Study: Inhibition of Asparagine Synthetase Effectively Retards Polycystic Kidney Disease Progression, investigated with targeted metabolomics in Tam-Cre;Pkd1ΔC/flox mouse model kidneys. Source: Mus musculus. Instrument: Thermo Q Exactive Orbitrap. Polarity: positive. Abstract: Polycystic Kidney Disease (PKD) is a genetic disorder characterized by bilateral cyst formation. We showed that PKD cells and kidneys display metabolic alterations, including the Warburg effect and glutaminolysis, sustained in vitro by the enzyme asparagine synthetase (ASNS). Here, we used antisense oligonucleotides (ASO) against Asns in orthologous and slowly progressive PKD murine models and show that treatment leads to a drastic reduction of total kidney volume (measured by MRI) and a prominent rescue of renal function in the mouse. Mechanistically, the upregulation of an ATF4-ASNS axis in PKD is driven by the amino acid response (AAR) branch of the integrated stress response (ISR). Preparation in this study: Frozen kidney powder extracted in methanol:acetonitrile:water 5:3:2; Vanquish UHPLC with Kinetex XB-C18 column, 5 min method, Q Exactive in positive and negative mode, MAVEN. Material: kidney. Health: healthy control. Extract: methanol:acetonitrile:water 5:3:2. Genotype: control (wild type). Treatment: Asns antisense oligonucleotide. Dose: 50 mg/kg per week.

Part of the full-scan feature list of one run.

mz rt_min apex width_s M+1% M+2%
243.159 1.89 3.4e5 2 - -
334.165 1.89 3.3e5 1 - -
267.195 1.89 2.1e5 2 - -
336.148 1.89 2.1e5 2 - -
361.222 1.89 1.9e5 14 - -
593.330 1.89 1.9e5 1 - -
331.190 1.89 1.4e5 2 - -
206.085 1.89 1.2e5 1 - -
507.222 1.89 1.1e5 1 - -
162.022 1.89 1.1e5 1 - -
281.150 1.89 1.4e6 1 15 15
137.133 1.89 8.4e5 2 11 -
347.185 1.89 6.8e5 1 20 -
188.201 1.89 5.6e5 1 - -
127.112 1.89 4.0e5 2 - -
284.058 1.89 3.9e5 1 - -
115.964 1.89 3.6e5 11 - -
303.131 1.89 3.4e5 1 - -
402.285 1.89 2.4e5 1 - -
81.070 1.89 1.8e5 1 - -
89.008 1.89 1.8e5 7 - -
256.154 1.89 1.8e5 2 - -
145.122 1.89 1.6e5 2 - -
336.290 1.89 1.1e5 2 - -
237.149 1.89 1.8e6 1 13 -
434.238 1.89 6.4e5 1 - -
99.014 1.89 6.2e5 4 - -
167.107 1.89 5.5e5 2 - -
181.086 1.89 5.2e5 2 - -
287.633 1.89 5.1e5 2 29 -
111.519 1.89 4.6e5 9 - -
439.194 1.89 4.4e5 1 - -
325.228 1.89 2.6e5 1 - -
112.520 1.89 2.4e5 2 - -
334.274 1.89 2.4e5 4 - -
77.999 1.89 2.1e5 10 - -
358.259 1.89 1.9e5 2 - -
278.142 1.89 1.8e5 1 - -
195.076 1.89 1.7e5 1 - -
117.960 1.89 1.7e5 8 - -
300.290 1.89 1.7e5 2 - -
276.163 1.89 1.6e5 1 - -
184.042 1.89 1.6e5 1 - -
225.149 1.89 1.3e5 8 - -
441.246 1.89 1.3e5 2 - -
108.518 1.89 1.2e5 4 - -
243.088 1.89 1.1e5 1 - -
516.299 1.90 1.1e6 2 27 -
480.278 1.90 7.8e5 2 35 -
498.289 1.90 6.7e5 2 26 -
198.149 1.90 5.1e5 1 - -
97.515 1.90 5.0e5 9 - -
216.159 1.90 4.0e5 1 - -
97.065 1.90 2.4e5 2 - -
533.325 1.90 2.2e5 2 - -
218.121 1.90 1.9e5 2 - -
570.218 1.90 1.4e5 2 - -
308.147 1.90 1.4e5 2 - -
538.281 1.90 1.2e5 2 - -
199.133 1.90 1.2e5 5 - -
263.164 1.90 1.1e5 6 - -
212.092 1.90 1.1e5 1 - -
172.043 1.90 1.3e6 1 - -
274.184 1.90 6.5e5 1 19 -
262.238 1.90 5.3e5 1 - -
118.528 1.90 4.8e5 8 - -
202.217 1.90 4.8e5 1 - -
314.233 1.90 4.6e5 2 - -
286.165 1.90 3.7e5 3 - -
193.134 1.90 3.3e5 2 - -
90.008 1.90 3.3e5 4 - -
553.294 1.90 2.8e5 2 32 -
112.528 1.90 2.5e5 8 - -
343.173 1.90 1.9e5 1 - -
380.243 1.90 1.9e5 1 - -
353.232 1.90 1.6e5 1 - -
493.134 1.90 1.5e5 1 - -
259.154 1.90 1.4e5 4 - -
228.159 1.90 1.3e5 2 - -
111.969 1.90 1.3e5 7 - -
138.055 1.90 1.2e5 1 - -
99.512 1.91 1.6e6 4 - -
188.128 1.91 4.7e5 2 - -
343.211 1.91 2.8e5 83 26 -
269.139 1.91 2.7e5 5 - -
482.324 1.91 2.2e5 2 - -
343.222 1.91 1.5e5 1 - -
291.195 1.91 1.3e5 2 - -
309.206 1.91 1.3e5 9 - -
285.170 1.91 1.1e5 10 - -
251.164 1.91 1.1e5 9 - -
269.175 1.91 1.1e5 14 - -
524.371 1.91 1.9e6 5 29 5
287.091 1.91 4.1e5 2 - -
156.991 1.91 4.0e5 10 - -
260.222 1.91 2.9e5 2 - -
88.509 1.91 2.8e5 8 - -
599.096 1.91 2.7e5 1 - -
259.096 1.91 2.0e5 3 - -
244.227 1.91 1.7e5 1 - -
272.149 1.91 1.6e5 2 - -
331.175 1.91 1.5e5 2 - -
315.180 1.91 1.5e5 2 - -
426.270 1.91 1.4e5 1 - -
601.096 1.91 1.1e5 1 - -
322.165 1.92 4.8e5 1 - -
345.227 1.92 3.0e5 2 27 -
277.122 1.92 2.7e5 1 - -
181.122 1.92 2.7e5 4 - -
400.252 1.92 2.6e5 2 25 -
514.283 1.92 2.0e5 2 - -
229.141 1.92 1.5e5 2 - -
324.994 1.92 1.4e5 2 - -
461.108 1.92 1.4e5 1 - -
152.995 1.92 1.3e5 9 - -
199.169 1.92 1.2e5 3 - -
558.348 1.92 1.2e5 1 - -
297.170 1.92 1.1e5 9 - -
200.972 1.92 1.1e5 19 - -
482.361 1.92 1.7e6 4 25 4
220.064 1.92 7.1e5 2 - -
335.022 1.92 6.5e5 4 19 -
114.074 1.92 4.8e5 8 - -
274.165 1.92 4.7e5 2 - -
563.336 1.92 3.7e5 1 - -
304.248 1.92 3.1e5 4 - -
360.274 1.92 2.5e5 1 - -
677.437 1.92 2.0e5 1 - -
194.154 1.92 1.4e5 2 - -
254.175 1.92 1.4e5 2 - -
257.138 1.92 1.3e5 6 - -
721.464 1.92 1.2e5 1 - -
279.120 1.92 1.2e5 2 - -
435.168 1.93 1.4e6 1 21 -
255.065 1.93 1.3e6 2 15 -
110.522 1.93 1.2e6 13 - -
334.132 1.93 9.9e5 2 17 -
302.305 1.93 6.6e5 1 - -
245.095 1.93 6.3e5 1 - -
253.155 1.93 3.4e5 2 - -
316.121 1.93 3.3e5 1 - -
348.147 1.93 3.1e5 3 - -
200.128 1.93 3.0e5 2 - -
315.264 1.93 2.9e5 1 - -
611.398 1.93 2.1e5 1 68 -
208.097 1.93 2.0e5 2 - -
633.412 1.93 1.9e5 1 74 -
328.248 1.93 1.9e5 1 - -
655.424 1.93 1.9e5 1 72 -
259.136 1.93 1.5e5 1 - -
356.114 1.93 1.4e5 1 - -
100.014 1.93 1.3e5 6 - -
155.993 1.93 1.2e5 6 - -
636.388 1.93 1.1e5 2 - -
316.248 1.93 9.9e5 1 16 -
359.327 1.93 7.2e5 1 20 -
245.084 1.93 6.0e5 1 - -
90.507 1.93 6.0e5 13 - -
555.310 1.93 5.4e5 2 29 -
384.274 1.93 4.2e5 1 - -
331.209 1.93 3.3e5 2 - -
309.227 1.93 3.2e5 2 - -
98.014 1.93 2.7e5 8 - -
545.359 1.93 2.4e5 1 - -
457.150 1.93 1.9e5 1 - -
523.346 1.93 1.6e5 1 59 -
114.017 1.93 1.2e5 8 - -
302.196 1.93 1.1e5 5 - -
375.322 1.93 2.0e6 1 19 -
109.023 1.93 8.9e5 12 - -
285.076 1.93 7.8e5 2 18 -
382.259 1.93 7.2e5 1 - -
331.295 1.93 6.5e5 1 - -
111.522 1.93 5.9e5 13 - -
306.137 1.93 5.3e5 2 - -
300.199 1.93 4.4e5 1 - -
139.988 1.93 3.5e5 13 - -
382.295 1.93 3.3e5 2 26 -
112.520 1.93 2.5e5 6 - -
267.159 1.93 1.6e5 7 - -
68.993 1.93 1.6e5 9 - -
89.060 1.93 1.5e5 2 - -
349.258 1.93 1.3e5 2 - -
501.333 1.93 1.2e5 1 - -
127.112 1.94 1.9e6 2 8 -
212.164 1.94 8.4e5 1 - -
288.181 1.94 7.9e5 2 - -
230.175 1.94 7.6e5 1 - -
450.176 1.94 7.4e5 1 25 -
145.122 1.94 6.6e5 2 - -
310.162 1.94 4.7e5 2 - -
107.070 1.94 3.5e5 2 - -
91.505 1.94 2.5e5 8 - -
350.163 1.94 2.5e5 2 - -
158.986 1.94 2.0e5 8 - -
195.993 1.94 1.7e5 15 - -
257.117 1.94 1.7e5 1 - -
215.128 1.94 1.5e5 4 - -
287.269 1.94 1.5e5 1 - -
397.128 1.94 1.4e5 1 - -
487.068 1.94 1.4e5 1 - -
201.112 1.94 1.3e5 6 - -
289.157 1.94 1.2e5 3 - -
650.403 1.94 1.1e5 2 - -
167.999 1.94 1.1e5 11 - -
182.985 1.94 1.6e6 13 6 35
367.209 1.94 4.4e5 2 - -
292.158 1.94 4.3e5 2 - -
132.531 1.94 3.3e5 12 - -
344.153 1.94 1.6e5 3 - -
141.983 1.94 1.6e5 12 - -
172.956 1.94 1.3e5 6 - -
408.257 1.94 1.3e5 10 - -
252.157 1.94 1.2e5 1 - -
180.990 1.94 1.1e5 9 - -
362.305 1.94 1.1e5 4 - -
131.534 1.95 8.6e5 14 - -
327.217 1.95 3.2e5 2 - -
336.181 1.95 2.9e5 1 - -
186.981 1.95 2.1e5 13 - -
207.159 1.95 2.0e5 2 - -
313.285 1.95 1.5e6 1 18 -
207.018 1.95 2.1e5 13 - -
242.175 1.95 2.0e5 1 - -
211.169 1.95 1.7e5 3 - -
466.197 1.95 1.4e5 2 - -
324.214 1.95 1.2e5 4 - -
214.144 1.96 5.3e5 2 - -
302.233 1.96 3.3e5 4 - -
407.203 1.96 2.9e5 2 - -
349.237 1.96 1.7e5 1 - -
347.222 1.96 1.5e5 1 - -
544.340 1.96 1.4e5 9 - -
344.189 1.96 1.1e5 1 - -
183.078 1.96 7.3e5 1 - -
232.137 1.96 4.6e5 2 - -
342.264 1.96 3.8e5 2 26 -
109.522 1.96 3.8e5 12 - -
113.017 1.96 3.8e5 12 - -
386.290 1.96 3.0e5 2 - -
90.009 1.96 2.9e5 3 - -
415.202 1.96 1.7e5 1 - -
216.196 1.97 6.6e5 2 - -
248.128 1.97 4.6e5 2 - -
273.076 1.97 4.6e5 1 - -
240.232 1.97 3.3e5 1 - -
202.144 1.97 2.7e5 2 - -
361.201 1.97 2.6e5 2 30 -
353.033 1.97 2.5e5 3 - -
143.107 1.97 1.3e5 3 - -
283.154 1.97 1.2e5 7 - -
295.165 1.97 1.1e5 1 - -
592.397 1.97 1.1e5 4 - -
311.185 1.97 1.1e5 3 - -
129.128 1.97 1.1e5 1 - -
290.269 1.97 1.6e6 2 17 -
247.100 1.97 7.9e5 2 - -
318.137 1.97 3.5e5 1 - -
302.215 1.97 2.6e5 1 - -
316.285 1.97 2.1e5 1 - -
332.153 1.97 1.6e5 2 - -
428.283 1.97 1.5e5 2 - -
318.300 1.97 1.2e5 1 - -
269.082 1.97 1.2e5 1 - -
418.004 1.97 1.2e5 3 - -
526.314 1.97 1.1e5 8 - -
348.326 1.98 7.0e5 5 26 -
552.403 1.98 4.1e5 7 34 -
285.290 1.98 3.9e5 1 - -
130.050 1.98 2.9e5 2 - -
345.275 1.98 2.5e5 1 - -
200.165 1.98 2.4e5 2 - -
482.324 1.98 2.4e5 2 - -
328.142 1.98 2.3e5 2 - -
419.250 1.98 2.3e5 9 - -
415.233 1.98 2.3e5 1 - -
538.387 1.98 2.0e5 4 27 -
455.225 1.98 1.6e5 1 - -
330.137 1.98 1.5e5 1 - -
459.031 1.98 1.4e5 3 - -
450.270 1.98 1.2e5 1 - -
186.222 1.98 1.5e6 1 11 -
399.764 1.98 4.7e5 8 - -
130.533 1.98 4.1e5 13 - -
498.289 1.98 3.4e5 3 32 -
340.157 1.98 2.9e5 1 - -
412.306 1.98 2.7e5 1 - -
415.261 1.98 2.5e5 8 - -
517.302 1.98 2.2e5 2 - -
367.269 1.98 1.9e5 2 - -
533.325 1.98 1.8e5 3 - -
389.251 1.98 1.8e5 2 - -
384.296 1.98 1.7e5 1 - -
342.154 1.98 1.5e5 1 - -
198.185 1.98 1.4e5 2 - -
369.264 1.98 1.3e5 1 - -
266.173 1.98 7.3e5 2 - -
405.285 1.98 6.6e5 2 27 -
272.258 1.98 5.8e5 2 - -
315.134 1.98 2.7e5 2 - -
271.060 1.98 2.4e5 2 - -
229.144 1.98 1.7e5 2 - -
207.124 1.98 1.6e5 2 - -
216.159 1.98 1.4e5 1 - -
215.110 1.98 1.2e5 1 - -
427.267 1.99 9.7e5 2 29 -
387.274 1.99 7.2e5 2 25 -
266.284 1.99 6.7e5 2 25 -
422.311 1.99 3.4e5 2 28 -
284.295 1.99 3.4e5 2 18 -
171.149 1.99 3.2e5 19 - -
227.200 1.99 2.2e5 2 - -
246.170 1.99 1.9e5 1 - -
419.756 1.99 1.5e5 4 - -
368.279 1.99 1.2e6 1 22 -
516.299 1.99 7.2e5 3 - -
418.748 1.99 4.7e5 8 - -
296.146 1.99 4.6e5 2 - -
388.306 1.99 4.2e5 1 32 -
151.112 1.99 2.8e5 2 - -
135.081 1.99 1.8e5 1 - -
141.091 1.99 1.4e5 3 - -
478.329 1.99 1.1e5 5 - -
346.310 2.00 9.7e5 5 29 -
351.017 2.00 4.6e5 4 - -
432.764 2.00 4.3e5 4 41 -
546.356 2.00 2.9e5 2 45 -
518.322 2.00 2.6e5 1 - -
420.764 2.00 1.9e5 8 - -
199.131 2.00 1.4e5 2 - -
503.296 2.00 1.2e5 9 - -
297.185 2.00 1.2e5 1 - -
200.237 2.00 5.3e5 2 - -
508.376 2.00 3.7e5 3 40 -
258.279 2.00 1.1e5 2 - -
212.237 2.01 7.2e5 2 12 -
180.102 2.01 6.3e5 2 - -
319.282 2.01 5.8e5 2 - -
312.326 2.01 4.4e5 7 24 -
387.358 2.01 2.2e5 1 - -
119.014 2.01 1.8e5 13 - -
303.217 2.01 1.5e5 1 - -
443.233 2.01 1.5e5 2 - -
293.196 2.01 1.2e5 1 - -
253.180 2.01 1.1e5 6 - -
298.274 2.01 1.4e6 1 16 -
423.758 2.01 5.5e5 11 57 -
280.263 2.01 2.8e5 2 - -
407.756 2.01 2.5e5 8 - -
282.279 2.01 2.2e5 2 - -
407.249 2.01 1.8e5 9 - -
732.610 2.01 1.7e5 12 - -
444.763 2.01 1.3e5 7 - -
423.289 2.02 5.6e5 1 - -
459.488 2.02 2.5e5 1 - -
438.321 2.02 1.6e5 1 - -
415.763 2.02 1.3e5 8 - -
257.057 2.02 1.3e5 1 - -
214.253 2.02 8.1e5 2 13 -
345.206 2.02 2.9e5 2 - -
244.137 2.02 2.2e5 2 - -
309.182 2.02 1.8e5 1 - -
90.008 2.02 1.8e5 4 - -
436.766 2.02 1.5e5 7 - -
265.141 2.02 1.4e5 1 - -
299.185 2.02 1.4e5 6 - -
791.578 2.02 1.3e5 13 - -
405.238 2.02 1.1e5 14 - -
369.352 2.02 1.1e5 13 - -
272.295 2.02 7.7e5 1 16 -
223.988 2.02 5.0e5 22 - -
414.321 2.02 3.9e5 1 - -
406.748 2.02 3.6e5 8 - -
243.159 2.02 2.8e5 2 - -
815.701 2.02 2.1e5 12 - -
376.175 2.02 1.7e5 1 - -
262.253 2.02 1.6e5 2 - -
359.149 2.02 1.6e5 1 - -
725.557 2.02 1.5e5 9 - -
781.556 2.02 1.2e5 17 - -
343.286 2.03 1.5e6 14 - -
394.295 2.03 1.0e6 1 20 -
240.232 2.03 5.9e5 2 - -
214.180 2.03 5.5e5 2 - -
258.206 2.03 3.2e5 2 - -
86.953 2.03 3.1e5 13 - -
365.277 2.03 2.8e5 1 - -
442.337 2.03 2.6e5 1 - -
84.510 2.03 2.2e5 5 - -
400.764 2.03 1.7e5 9 54 -
806.569 2.03 1.6e5 16 - -
377.227 2.03 1.4e5 5 - -
87.064 2.03 1.3e5 12 - -
78.287 2.03 1.2e5 11 - -
566.382 2.03 1.2e5 12 - -
447.293 2.03 1.2e5 1 - -
120.026 2.03 1.1e5 11 - -
425.311 2.03 1.1e5 1 - -
583.255 2.03 1.7e6 1 33 7
774.544 2.03 5.8e5 13 - -
